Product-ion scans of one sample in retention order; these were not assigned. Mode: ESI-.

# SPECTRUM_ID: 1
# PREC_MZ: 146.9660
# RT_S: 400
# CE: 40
(61.988 100)

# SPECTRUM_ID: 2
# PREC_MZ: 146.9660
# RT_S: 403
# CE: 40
(61.988 100)

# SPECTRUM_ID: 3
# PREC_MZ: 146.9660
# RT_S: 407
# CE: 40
(61.988 100)

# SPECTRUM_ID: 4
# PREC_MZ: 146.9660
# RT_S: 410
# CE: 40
(61.988 100)

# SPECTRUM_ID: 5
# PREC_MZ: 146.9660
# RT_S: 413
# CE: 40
(61.988 100)

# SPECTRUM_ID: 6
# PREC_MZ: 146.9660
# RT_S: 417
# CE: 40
(61.988 100)

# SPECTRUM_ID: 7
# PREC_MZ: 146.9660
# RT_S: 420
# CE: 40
(61.988 100)

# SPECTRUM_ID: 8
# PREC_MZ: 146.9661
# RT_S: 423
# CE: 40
(61.988 100)

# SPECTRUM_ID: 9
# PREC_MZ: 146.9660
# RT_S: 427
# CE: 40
(61.988 100)

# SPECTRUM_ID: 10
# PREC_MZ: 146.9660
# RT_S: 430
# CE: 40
(61.988 100)

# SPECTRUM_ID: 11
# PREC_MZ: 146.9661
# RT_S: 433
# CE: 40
(61.988 100)

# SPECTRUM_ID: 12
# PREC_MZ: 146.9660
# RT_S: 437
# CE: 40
(61.988 100)

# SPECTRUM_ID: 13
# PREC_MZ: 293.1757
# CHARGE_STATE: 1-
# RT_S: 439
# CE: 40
(71.014 7)
(177.092 5)
(192.116 8)
(205.123 6)
(220.147 48)
(221.155 100)
(236.105 66)
(293.176 11)

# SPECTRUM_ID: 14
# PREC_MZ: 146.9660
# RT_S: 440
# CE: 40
(61.988 100)

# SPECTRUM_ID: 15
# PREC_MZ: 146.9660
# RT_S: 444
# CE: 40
(61.988 100)

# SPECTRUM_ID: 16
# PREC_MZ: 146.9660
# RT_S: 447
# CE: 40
(61.988 100)

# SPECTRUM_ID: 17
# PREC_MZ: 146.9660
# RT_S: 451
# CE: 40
(61.988 100)

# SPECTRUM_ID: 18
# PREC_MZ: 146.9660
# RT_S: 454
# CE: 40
(61.988 100)

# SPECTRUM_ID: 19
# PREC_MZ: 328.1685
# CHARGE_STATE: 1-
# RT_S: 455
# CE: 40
(53.957 43)
(105.976 46)
(191.220 47)
(208.246 83)
(213.152 58)
(249.268 58)
(251.928 47)
(302.984 100)
(328.169 57)

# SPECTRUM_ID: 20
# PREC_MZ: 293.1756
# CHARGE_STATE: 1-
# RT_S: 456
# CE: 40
(71.014 5)
(177.092 6)
(192.115 6)
(208.247 4)
(220.147 45)
(221.155 100)
(236.105 68)
(293.175 8)

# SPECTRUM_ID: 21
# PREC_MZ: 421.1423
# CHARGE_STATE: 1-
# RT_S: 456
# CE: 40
(302.987 100)
(314.686 80)
(348.952 77)
(358.849 75)
(364.002 79)

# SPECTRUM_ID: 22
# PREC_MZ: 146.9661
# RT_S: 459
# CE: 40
(50.073 3)
(52.320 4)
(58.319 3)
(61.988 100)
(100.704 3)

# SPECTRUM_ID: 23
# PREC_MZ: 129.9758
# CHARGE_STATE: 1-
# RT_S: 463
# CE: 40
(58.898 4)
(61.988 100)
(94.912 4)
(115.921 6)

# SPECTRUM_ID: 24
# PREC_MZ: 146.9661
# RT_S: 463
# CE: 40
(61.988 100)

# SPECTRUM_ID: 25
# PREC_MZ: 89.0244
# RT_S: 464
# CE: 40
(83.476 4)
(89.024 100)

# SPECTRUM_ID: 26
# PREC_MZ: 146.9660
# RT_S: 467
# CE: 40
(61.988 100)

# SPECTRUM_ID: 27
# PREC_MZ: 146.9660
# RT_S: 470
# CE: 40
(61.988 100)

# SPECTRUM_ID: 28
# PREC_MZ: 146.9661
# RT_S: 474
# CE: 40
(61.988 100)

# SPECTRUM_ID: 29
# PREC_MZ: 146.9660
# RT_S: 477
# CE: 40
(61.988 100)

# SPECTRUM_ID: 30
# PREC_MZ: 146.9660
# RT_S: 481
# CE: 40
(61.988 100)

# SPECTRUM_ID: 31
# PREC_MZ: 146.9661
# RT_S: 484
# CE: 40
(61.988 100)

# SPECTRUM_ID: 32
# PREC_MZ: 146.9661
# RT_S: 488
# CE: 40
(61.988 100)

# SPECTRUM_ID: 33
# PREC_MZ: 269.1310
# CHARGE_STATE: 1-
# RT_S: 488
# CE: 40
(62.964 100)
(269.131 70)

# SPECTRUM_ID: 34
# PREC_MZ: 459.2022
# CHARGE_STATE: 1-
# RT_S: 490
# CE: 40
(138.850 67)
(173.956 61)
(183.012 72)
(249.775 59)
(302.976 77)
(302.992 96)
(343.073 76)
(398.152 65)
(452.947 100)

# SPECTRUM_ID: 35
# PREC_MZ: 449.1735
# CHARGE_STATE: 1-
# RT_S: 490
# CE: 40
(96.129 61)
(123.986 71)
(127.121 77)
(188.885 74)
(327.331 100)
(343.813 72)

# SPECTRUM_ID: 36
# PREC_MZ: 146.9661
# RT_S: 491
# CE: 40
(61.988 100)

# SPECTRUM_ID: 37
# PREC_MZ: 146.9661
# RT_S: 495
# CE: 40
(61.988 100)

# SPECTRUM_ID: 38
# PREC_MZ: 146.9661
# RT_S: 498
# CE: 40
(61.988 100)

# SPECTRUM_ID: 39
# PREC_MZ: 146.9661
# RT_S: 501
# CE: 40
(61.988 100)

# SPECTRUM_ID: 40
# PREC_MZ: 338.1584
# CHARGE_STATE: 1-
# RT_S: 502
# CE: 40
(61.988 100)
(253.181 26)
(338.159 29)

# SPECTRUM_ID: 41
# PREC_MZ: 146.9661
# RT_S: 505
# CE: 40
(61.988 100)

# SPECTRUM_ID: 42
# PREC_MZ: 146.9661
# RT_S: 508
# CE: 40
(61.988 100)

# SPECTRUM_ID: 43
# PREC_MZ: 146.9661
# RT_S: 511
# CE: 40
(61.988 100)

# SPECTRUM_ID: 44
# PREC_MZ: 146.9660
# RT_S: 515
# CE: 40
(61.988 100)

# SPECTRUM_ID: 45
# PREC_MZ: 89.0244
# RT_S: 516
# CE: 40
(87.009 4)
(89.024 100)

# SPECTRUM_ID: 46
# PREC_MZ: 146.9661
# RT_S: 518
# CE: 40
(61.988 100)

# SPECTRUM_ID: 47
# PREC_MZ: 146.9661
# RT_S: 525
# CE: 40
(61.988 100)
(89.025 4)
(109.327 4)

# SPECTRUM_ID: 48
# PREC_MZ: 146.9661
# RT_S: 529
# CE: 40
(61.988 100)

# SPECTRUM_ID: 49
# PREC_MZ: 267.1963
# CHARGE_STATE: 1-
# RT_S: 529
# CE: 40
(59.014 100)
(267.196 47)

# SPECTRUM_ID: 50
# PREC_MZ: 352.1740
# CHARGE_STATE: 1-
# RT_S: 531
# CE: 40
(59.014 5)
(61.988 100)
(69.927 4)
(98.956 4)
(125.981 15)
(143.991 4)
(267.143 4)
(267.196 6)
(302.989 3)
(352.174 14)

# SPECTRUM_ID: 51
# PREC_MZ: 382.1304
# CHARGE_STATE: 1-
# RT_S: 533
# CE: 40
(61.988 10)
(183.012 32)
(297.153 100)
(382.131 8)

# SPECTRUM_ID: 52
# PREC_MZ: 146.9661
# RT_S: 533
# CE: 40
(61.988 100)
(65.799 3)
(68.383 4)
(92.549 3)
(104.794 3)
(130.333 4)

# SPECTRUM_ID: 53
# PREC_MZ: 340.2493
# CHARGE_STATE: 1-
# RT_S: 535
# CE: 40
(114.051 96)
(194.080 98)
(207.258 92)
(231.853 100)
(258.764 93)
(308.970 99)

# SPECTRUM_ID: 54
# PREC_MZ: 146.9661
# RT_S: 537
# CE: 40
(51.041 3)
(61.958 3)
(61.988 100)
(116.007 3)

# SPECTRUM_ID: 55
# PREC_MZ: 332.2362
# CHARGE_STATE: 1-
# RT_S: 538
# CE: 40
(61.071 44)
(61.988 100)
(76.028 40)
(78.989 42)
(181.232 48)
(189.182 44)
(193.123 41)
(291.201 42)

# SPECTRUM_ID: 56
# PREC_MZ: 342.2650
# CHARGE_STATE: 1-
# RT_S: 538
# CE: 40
(51.467 54)
(62.242 59)
(68.256 51)
(82.625 49)
(82.749 50)
(93.157 52)
(94.025 62)
(106.477 51)
(124.370 58)
(130.816 56)
(141.485 55)
(153.124 64)
(205.642 54)
(302.981 100)

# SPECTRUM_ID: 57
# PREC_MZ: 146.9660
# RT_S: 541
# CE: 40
(61.988 100)
(129.997 3)

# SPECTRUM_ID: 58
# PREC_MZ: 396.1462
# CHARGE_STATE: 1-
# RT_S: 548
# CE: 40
(61.988 11)
(183.012 33)
(311.169 100)
(396.146 11)

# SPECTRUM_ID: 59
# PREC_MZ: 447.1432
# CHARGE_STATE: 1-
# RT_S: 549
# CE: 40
(183.012 23)
(311.169 100)
(379.157 7)

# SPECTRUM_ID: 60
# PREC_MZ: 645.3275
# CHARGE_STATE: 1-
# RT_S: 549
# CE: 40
(183.012 33)
(311.169 100)
(645.329 13)

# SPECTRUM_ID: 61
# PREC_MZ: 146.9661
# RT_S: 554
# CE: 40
(61.988 100)
(93.510 4)
(107.053 6)
(118.346 5)
(119.189 5)

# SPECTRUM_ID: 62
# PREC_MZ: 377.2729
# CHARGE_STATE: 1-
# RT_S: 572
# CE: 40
(58.035 91)
(142.001 88)
(154.884 87)
(238.013 87)
(330.662 92)
(355.428 100)

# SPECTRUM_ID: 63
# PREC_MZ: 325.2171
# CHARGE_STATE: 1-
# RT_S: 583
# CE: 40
(79.957 4)
(170.005 3)
(183.012 100)
(184.020 8)
(197.028 6)
(281.227 9)
(325.220 4)

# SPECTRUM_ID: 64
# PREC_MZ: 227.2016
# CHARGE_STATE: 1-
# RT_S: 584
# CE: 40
(56.801 1)
(227.202 100)

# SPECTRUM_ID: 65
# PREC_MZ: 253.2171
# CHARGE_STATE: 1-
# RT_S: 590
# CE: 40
(253.186 1)
(253.192 1)
(253.217 100)
(253.242 1)
(253.249 1)

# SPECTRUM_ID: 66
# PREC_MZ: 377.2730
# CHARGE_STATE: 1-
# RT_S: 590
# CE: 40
(81.051 69)
(85.894 81)
(111.128 65)
(228.276 68)
(231.265 79)
(282.731 69)
(297.927 100)

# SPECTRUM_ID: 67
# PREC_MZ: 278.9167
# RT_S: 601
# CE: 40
(69.809 100)

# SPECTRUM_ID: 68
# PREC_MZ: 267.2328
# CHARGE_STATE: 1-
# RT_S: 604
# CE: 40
(66.809 1)
(267.233 100)

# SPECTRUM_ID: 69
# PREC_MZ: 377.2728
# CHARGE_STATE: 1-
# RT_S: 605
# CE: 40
(56.073 60)
(58.968 64)
(99.926 100)
(155.939 73)
(208.247 93)
(302.977 97)
(302.993 74)

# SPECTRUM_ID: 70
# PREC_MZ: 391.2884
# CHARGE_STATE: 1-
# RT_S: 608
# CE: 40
(55.025 25)
(61.988 100)
(66.060 26)
(72.073 27)
(88.972 26)
(89.025 33)
(96.037 26)
(182.059 31)
(205.894 29)
(223.102 29)
(247.104 29)
(299.064 27)

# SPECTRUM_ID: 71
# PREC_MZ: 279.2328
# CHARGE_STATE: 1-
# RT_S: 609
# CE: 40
(69.809 1)
(279.233 100)

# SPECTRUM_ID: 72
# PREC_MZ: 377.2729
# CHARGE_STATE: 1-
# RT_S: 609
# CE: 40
(62.035 100)
(66.954 94)
(78.951 82)
(99.926 88)
(160.056 91)
(209.774 88)
(267.072 82)

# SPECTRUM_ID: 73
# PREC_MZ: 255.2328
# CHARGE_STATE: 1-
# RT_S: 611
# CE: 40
(63.809 1)
(255.233 100)

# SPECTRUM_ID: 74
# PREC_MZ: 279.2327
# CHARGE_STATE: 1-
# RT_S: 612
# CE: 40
(69.809 1)
(279.233 100)

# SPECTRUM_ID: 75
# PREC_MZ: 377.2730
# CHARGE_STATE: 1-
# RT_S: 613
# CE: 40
(55.908 43)
(91.014 35)
(130.830 37)
(208.249 67)
(302.983 100)
(321.899 39)

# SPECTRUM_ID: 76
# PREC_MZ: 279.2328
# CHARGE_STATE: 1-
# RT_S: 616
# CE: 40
(279.233 100)

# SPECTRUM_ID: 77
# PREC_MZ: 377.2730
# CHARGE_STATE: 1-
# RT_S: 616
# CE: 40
(57.910 54)
(58.072 48)
(73.037 47)
(83.998 47)
(91.959 48)
(201.888 53)
(302.988 100)

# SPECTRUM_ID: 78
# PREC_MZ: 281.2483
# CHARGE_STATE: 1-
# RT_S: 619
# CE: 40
(70.313 1)
(281.249 100)

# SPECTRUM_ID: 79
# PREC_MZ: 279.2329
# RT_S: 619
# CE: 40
(279.233 100)

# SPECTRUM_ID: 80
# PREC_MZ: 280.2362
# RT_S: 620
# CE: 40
(70.060 1)
(75.067 1)
(224.073 1)
(280.236 100)

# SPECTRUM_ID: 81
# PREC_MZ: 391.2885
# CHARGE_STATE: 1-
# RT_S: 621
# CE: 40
(56.740 86)
(70.147 99)
(92.714 90)
(101.202 88)
(102.158 92)
(127.742 100)
(145.529 95)
(173.698 84)
(218.193 84)
(291.025 95)
(291.400 97)

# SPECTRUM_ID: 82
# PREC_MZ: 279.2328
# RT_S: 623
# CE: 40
(279.233 100)

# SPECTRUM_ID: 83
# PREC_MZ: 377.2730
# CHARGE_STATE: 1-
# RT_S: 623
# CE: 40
(53.013 34)
(56.949 36)
(62.068 34)
(72.903 33)
(163.830 47)
(302.974 74)
(302.995 100)

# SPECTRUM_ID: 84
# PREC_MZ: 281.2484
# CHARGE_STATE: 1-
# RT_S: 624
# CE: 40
(70.313 1)
(281.249 100)

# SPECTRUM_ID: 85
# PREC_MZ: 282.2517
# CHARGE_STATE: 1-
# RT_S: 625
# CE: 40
(61.916 1)
(121.043 1)
(173.118 1)
(194.963 1)
(282.252 100)

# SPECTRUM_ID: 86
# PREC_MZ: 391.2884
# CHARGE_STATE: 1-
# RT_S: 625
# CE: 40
(123.106 98)
(268.153 84)
(279.193 86)
(308.907 100)

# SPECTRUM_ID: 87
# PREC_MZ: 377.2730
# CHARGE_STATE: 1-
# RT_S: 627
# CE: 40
(62.899 18)
(64.943 17)
(97.891 20)
(155.013 18)
(179.020 19)
(213.232 23)
(215.984 28)
(289.045 22)
(293.076 20)
(302.985 100)
(350.777 18)

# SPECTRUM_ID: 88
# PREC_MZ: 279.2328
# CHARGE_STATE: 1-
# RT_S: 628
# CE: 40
(69.809 1)
(279.233 100)

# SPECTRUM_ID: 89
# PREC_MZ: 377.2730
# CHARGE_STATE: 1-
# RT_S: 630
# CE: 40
(85.052 58)
(93.980 55)
(105.914 58)
(121.065 54)
(148.182 59)
(302.993 100)

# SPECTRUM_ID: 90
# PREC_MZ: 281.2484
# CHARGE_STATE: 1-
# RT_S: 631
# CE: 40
(281.249 100)

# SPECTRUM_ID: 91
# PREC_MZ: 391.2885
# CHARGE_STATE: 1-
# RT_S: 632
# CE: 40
(122.007 60)
(288.001 68)
(302.986 100)
(322.846 72)

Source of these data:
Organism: Mus musculus
Instrument: Thermo Q Exactive HF hybrid Orbitrap
Run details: treatment: room temperature control 23 C; time: 2 days; genotype: wild type; material: brown adipose tissue; method: negative mode, BEH C18
Project: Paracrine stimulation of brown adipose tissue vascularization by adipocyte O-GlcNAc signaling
